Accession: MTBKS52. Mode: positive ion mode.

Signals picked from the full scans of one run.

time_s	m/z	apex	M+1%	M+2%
863	142.988	2.7e1	-	-
863	634.604	2.2e1	-	-
863	620.593	1.4e1	-	-
863	623.629	1.1e1	-	-
863	587.512	9.1e0	-	-
863	428.420	8.1e0	-	-
863	505.250	3.8e1	-	-
863	112.515	3.6e1	-	-
863	223.986	3.0e1	-	-
863	256.917	1.4e1	-	-
863	466.257	1.3e1	-	-
863	101.964	9.1e0	-	-
864	111.516	5.0e1	-	-
864	487.342	2.5e1	-	-
864	492.452	1.9e1	-	-
864	144.982	1.8e1	-	-
864	115.966	2.4e1	-	-
864	566.555	2.0e1	-	-
864	530.443	1.3e1	-	-
864	533.484	7.5e0	-	-
865	646.621	1.8e1	-	-
865	636.638	1.5e1	-	-
865	659.602	8.1e0	-	-
866	101.070	2.6e1	-	-
866	520.486	2.0e1	-	-
866	110.014	1.9e1	-	-
866	101.008	1.3e1	-	-
866	443.325	2.5e1	-	-
866	284.911	2.2e1	-	-
866	594.575	2.1e1	-	-
866	574.525	1.8e1	-	-
866	158.963	1.5e1	-	-
867	311.253	2.2e1	-	-
867	143.063	1.3e1	-	-
867	718.700	9.1e0	-	-
867	100.009	2.4e1	-	-
867	552.537	2.4e1	-	-
867	270.086	9.1e0	-	-
868	492.453	2.7e1	-	-
868	466.432	2.6e1	-	-
868	399.297	2.4e1	21	-
868	540.533	2.0e1	-	-
868	632.593	1.4e1	-	-
868	602.554	1.4e1	-	-
868	101.507	1.3e1	-	-
868	286.905	1.2e1	-	-
868	495.477	8.1e0	-	-
868	465.253	5.3e1	-	-
868	494.463	2.4e1	-	-
868	522.500	1.8e1	-	-
868	497.466	8.1e0	-	-
869	182.964	4.2e1	-	-
869	660.637	1.5e1	-	-
869	648.633	1.4e1	-	-
869	502.451	1.0e1	-	-
869	314.273	1.0e1	-	-
869	507.252	2.2e1	-	-
869	564.537	2.2e1	-	-
869	241.889	1.9e1	-	-
869	572.498	1.5e1	-	-
870	454.416	1.7e1	-	-
870	619.573	1.3e1	-	-
870	117.965	1.0e1	-	-
870	178.990	8.1e0	-	-
870	113.013	3.2e1	-	-
870	566.566	2.2e1	-	-
870	506.256	1.7e1	-	-
870	522.486	1.7e1	-	-
870	518.476	1.7e1	-	-
870	484.472	1.6e1	-	-
871	560.505	1.3e1	-	-
871	635.597	1.1e1	-	-
871	246.877	1.1e1	-	-
871	661.631	1.0e1	-	-
871	579.545	9.1e0	-	-
871	100.007	2.0e1	-	-
871	537.513	1.2e1	-	-
871	467.431	1.1e1	-	-
871	565.540	1.1e1	-	-
872	447.242	6.1e1	-	-
872	580.572	2.9e1	-	-
872	594.587	2.2e1	-	-
872	496.472	2.2e1	-	-
872	504.451	1.6e1	-	-
872	111.519	5.6e1	-	-
872	145.956	2.9e1	-	-
872	592.570	2.8e1	-	-
872	618.595	2.0e1	-	-
872	539.187	1.9e1	-	-
872	504.435	1.5e1	-	-
872	469.451	1.2e1	-	-
872	577.543	1.1e1	-	-
872	125.966	8.6e0	-	-
872	187.982	8.1e0	-	-
873	243.881	5.8e1	-	-
873	454.431	2.5e1	-	-
873	544.473	2.0e1	-	-
873	510.496	1.9e1	-	-
873	487.355	1.5e1	-	-
873	670.589	1.1e1	-	-
873	514.530	8.1e0	-	-
873	588.539	1.6e1	-	-
874	590.562	2.2e1	-	-
874	535.490	1.1e1	-	-
874	527.224	8.1e0	-	-
874	616.556	1.5e1	-	-
874	662.643	1.3e1	-	-
874	647.612	1.2e1	-	-
874	143.072	9.1e0	-	-
875	138.965	1.3e1	-	-
875	468.446	3.2e1	-	-
875	115.964	2.4e1	-	-
875	494.468	2.2e1	-	-
875	636.618	2.2e1	-	-
875	594.577	2.1e1	-	-
875	604.575	1.9e1	-	-
875	624.633	1.9e1	-	-
875	286.906	1.0e1	-	-
875	453.420	8.1e0	-	-
876	101.072	2.7e1	-	-
876	466.419	2.4e1	-	-
876	311.251	2.3e1	-	-
876	100.010	1.9e1	-	-
876	256.918	1.1e1	-	-
876	140.992	4.7e1	-	-
876	144.979	1.9e1	-	-
876	650.647	1.7e1	-	-
876	528.551	1.1e1	-	-
876	158.964	1.1e1	-	-
877	143.958	6.4e1	-	-
877	142.990	2.4e1	-	-
877	284.906	2.5e1	-	-
878	482.461	2.9e1	-	-
878	520.482	2.5e1	-	-
878	618.596	2.2e1	-	-
878	532.477	2.0e1	-	-
878	101.010	1.2e1	-	-
878	466.429	2.5e1	-	-
878	540.542	2.0e1	-	-
878	100.957	1.3e1	-	-
879	256.258	3.5e1	-	-
879	145.951	3.1e1	-	-
879	555.569	1.4e1	-	-
879	539.176	1.4e1	-	-
879	157.079	2.6e1	-	-
879	604.564	2.4e1	-	-
879	602.546	1.9e1	-	-
879	466.261	1.8e1	-	-
879	595.594	1.3e1	-	-
880	505.247	5.7e1	-	-
880	494.451	2.8e1	-	-
880	510.492	2.6e1	-	-
880	661.636	1.3e1	-	-
880	656.606	1.0e1	-	-
880	637.293	4.7e1	-	-
880	644.600	2.0e1	-	-
880	597.601	1.1e1	-	-
880	137.965	9.1e0	-	-
881	313.268	3.8e1	-	-
881	536.498	3.1e1	-	-
881	562.523	2.9e1	-	-
881	534.495	2.5e1	-	-
881	484.479	1.5e1	-	-
881	467.429	1.5e1	-	-
881	564.531	3.3e1	-	-
881	606.588	2.4e1	-	-
881	490.439	2.3e1	-	-
881	678.699	1.7e1	-	-
881	558.487	1.4e1	-	-
882	622.617	2.9e1	-	-
882	480.449	2.8e1	-	-
882	572.521	1.6e1	-	-
882	470.452	1.6e1	-	-
882	624.613	1.9e1	-	-
882	413.282	1.8e1	-	-
882	138.975	1.3e1	-	-
883	243.883	5.1e1	-	-
883	182.961	4.6e1	-	-
883	141.978	3.8e1	-	-
883	532.473	3.2e1	-	-
883	506.465	3.0e1	-	-
883	563.516	2.0e1	-	-
883	539.185	1.7e1	-	-
883	481.452	1.7e1	-	-
883	456.453	1.5e1	-	-
883	505.438	1.2e1	-	-
883	507.260	3.5e1	-	-
883	549.523	1.4e1	-	-
884	568.570	2.6e1	-	-
884	652.661	1.3e1	-	-
884	576.541	3.8e1	-	-
885	554.557	2.8e1	-	-
885	466.264	1.3e1	-	-
885	483.464	1.1e1	-	-
885	117.957	1.2e1	-	-
885	101.008	1.1e1	-	-
885	479.438	1.0e1	-	-
886	594.588	3.6e1	-	-
886	538.529	3.1e1	-	-
886	184.979	6.2e1	-	-
886	525.518	1.6e1	-	-
886	643.590	9.1e0	-	-
887	182.958	4.0e1	-	-
887	482.457	3.0e1	-	-
887	580.574	3.0e1	-	-
887	478.430	2.3e1	-	-
887	495.465	1.9e1	-	-
887	110.016	1.6e1	-	-
887	928.217	1.2e1	-	-
887	675.652	1.1e1	-	-
887	447.247	4.6e1	-	-
887	492.456	3.6e1	-	-
887	510.483	3.6e1	-	-
887	626.613	1.4e1	-	-
887	117.952	1.2e1	-	-
887	584.485	1.0e1	-	-
887	302.976	1.0e1	-	-
888	313.267	4.0e1	-	-
888	568.563	3.1e1	-	-
888	565.543	1.5e1	-	-
888	507.481	1.5e1	-	-
888	704.683	1.5e1	-	-
888	506.254	1.3e1	-	-
888	604.565	3.3e1	-	-
888	632.603	3.1e1	47	-
888	660.628	2.6e1	-	-
888	636.634	2.1e1	-	-
888	490.440	1.9e1	-	-
889	524.501	3.2e1	-	-
889	521.487	1.8e1	-	-
889	466.254	1.4e1	-	-
889	617.562	1.2e1	-	-
889	270.093	1.0e1	-	-
889	449.372	8.1e0	-	-
889	580.562	3.5e1	-	-
889	648.630	2.8e1	-	-
889	610.613	2.0e1	-	-
889	556.478	1.2e1	-	-
889	689.657	1.1e1	-	-
889	472.473	1.0e1	-	-
890	646.618	2.5e1	-	-
890	678.652	1.7e1	-	-
890	464.414	1.3e1	-	-
890	494.459	3.7e1	-	-
890	586.519	2.1e1	-	-
890	101.504	1.1e1	-	-
891	620.600	3.5e1	-	-
891	145.952	3.1e1	-	-
891	530.472	2.2e1	-	-
891	650.645	2.1e1	-	-
891	143.068	1.5e1	-	-
891	701.647	1.2e1	-	-
891	629.573	1.1e1	-	-
891	536.506	4.5e1	-	-
891	534.494	4.3e1	-	-
891	494.466	4.3e1	-	-
891	592.576	3.8e1	-	-
891	607.583	2.5e1	-	-
891	676.658	2.3e1	-	-
891	563.536	1.9e1	-	-
891	142.978	1.4e1	-	-
892	182.964	3.9e1	-	-
892	540.545	3.1e1	-	-
892	602.559	2.4e1	-	-
892	569.574	1.5e1	-	-
892	117.965	1.1e1	-	-
892	706.736	1.0e1	-	-
892	578.550	4.2e1	-	-
892	282.276	3.4e1	-	-
892	492.450	3.3e1	-	-
892	468.447	3.3e1	-	-
892	470.462	2.8e1	-	-
892	658.623	2.5e1	-	-
892	575.523	2.3e1	-	-
892	672.627	2.2e1	-	-
892	125.968	9.8e0	-	-
893	534.489	4.9e1	46	-
893	670.595	1.6e1	-	-
893	178.989	9.1e0	-	-
893	728.719	7.6e0	-	-
894	650.632	2.4e1	-	-
894	598.526	1.9e1	-	-
894	547.499	1.8e1	-	-
894	596.594	3.4e1	-	-
894	538.510	3.3e1	-	-
894	466.426	2.6e1	-	-
894	100.955	1.6e1	-	-
894	313.904	1.1e1	-	-
895	560.515	3.1e1	-	-
895	284.907	2.5e1	-	-
895	110.018	1.5e1	-	-
895	696.633	1.0e1	-	-
895	505.240	4.9e1	-	-
895	182.959	4.4e1	-	-
895	574.516	2.9e1	-	-
895	521.482	2.4e1	-	-
895	545.483	1.5e1	-	-
895	453.784	1.2e1	-	-
895	668.583	1.1e1	-	-
895	485.478	1.1e1	-	-
896	484.483	2.7e1	-	-
896	660.635	2.3e1	-	-
896	469.465	1.3e1	-	-
896	223.990	3.7e1	-	-
896	186.979	3.3e1	-	-
896	558.483	2.5e1	-	-
896	138.970	2.4e1	-	-
896	584.491	1.4e1	-	-
896	528.435	1.1e1	-	-
896	137.966	1.0e1	-	-
896	111.978	8.3e0	-	-
897	554.548	3.3e1	-	-
897	478.429	2.0e1	-	-
897	467.441	1.2e1	-	-
897	124.959	1.0e1	-	-
897	706.699	1.0e1	-	-
897	606.582	3.8e1	-	-
897	603.563	2.0e1	-	-
897	241.881	1.8e1	-	-
897	652.667	1.7e1	-	-
897	117.959	1.4e1	-	-
897	100.953	1.2e1	-	-
898	592.573	5.3e1	-	-
898	482.464	4.1e1	-	-
898	590.560	4.1e1	-	-
898	560.509	3.6e1	-	-
898	144.983	3.4e1	-	-
898	634.622	3.3e1	-	-
898	563.530	3.1e1	-	-
898	586.519	2.4e1	-	-
898	565.546	2.1e1	-	-
898	464.408	1.6e1	-	-
898	559.497	1.5e1	-	-
898	659.617	1.5e1	-	-
898	625.663	1.2e1	-	-
898	684.600	1.2e1	-	-
898	508.479	5.0e1	-	-
898	507.269	4.4e1	-	-
898	456.439	1.5e1	-	-
898	661.629	1.4e1	-	-
899	518.460	3.4e1	-	-
899	688.665	2.2e1	-	-
899	143.070	1.6e1	-	-
899	354.924	9.0e0	-	-
899	536.513	5.5e1	-	-
899	566.548	5.0e1	-	-
899	604.578	4.8e1	-	-
899	510.492	4.8e1	-	-
899	142.988	3.6e1	-	-
899	561.505	2.0e1	-	-
899	637.653	1.5e1	-	-
899	647.607	1.4e1	-	-
899	494.796	1.2e1	-	-
900	496.477	4.8e1	-	-
900	512.514	3.5e1	-	-
900	480.439	3.5e1	-	-
900	676.656	2.4e1	-	-
900	101.504	2.3e1	-	-
900	110.017	1.6e1	-	-
900	564.543	4.9e1	-	-
900	579.565	2.1e1	-	-
900	497.494	1.8e1	-	-
901	634.610	4.4e1	-	-
901	582.575	4.1e1	-	-
901	660.623	3.5e1	-	-
901	650.649	3.3e1	-	-
901	674.653	3.0e1	-	-
901	535.503	2.0e1	-	-
901	507.467	1.9e1	-	-
901	513.505	1.4e1	-	-
901	500.512	1.4e1	-	-
901	673.645	9.1e0	-	-
901	520.481	5.6e1	-	-
901	468.455	3.2e1	-	-
901	245.876	3.0e1	-	-
901	511.510	2.7e1	-	-
901	486.501	1.4e1	-	-
902	575.524	1.8e1	-	-
902	533.474	1.5e1	-	-
902	604.399	1.0e1	-	-
902	537.522	3.0e1	-	-
902	595.589	3.0e1	-	-
902	686.643	2.1e1	-	-
902	313.901	1.4e1	-	-
903	622.615	4.4e1	-	-
903	284.911	3.0e1	-	-
903	644.600	2.7e1	-	-
903	672.621	2.4e1	-	-
903	490.430	1.9e1	-	-
903	146.982	1.6e1	-	-
903	244.877	1.5e1	-	-
903	452.411	1.4e1	-	-
903	532.481	4.3e1	-	-
903	662.647	3.5e1	-	-
903	565.552	3.2e1	-	-
903	492.454	3.1e1	-	-
903	110.015	2.5e1	-	-
903	539.513	2.0e1	-	-
903	493.447	1.6e1	-	-
903	215.886	8.1e0	-	-
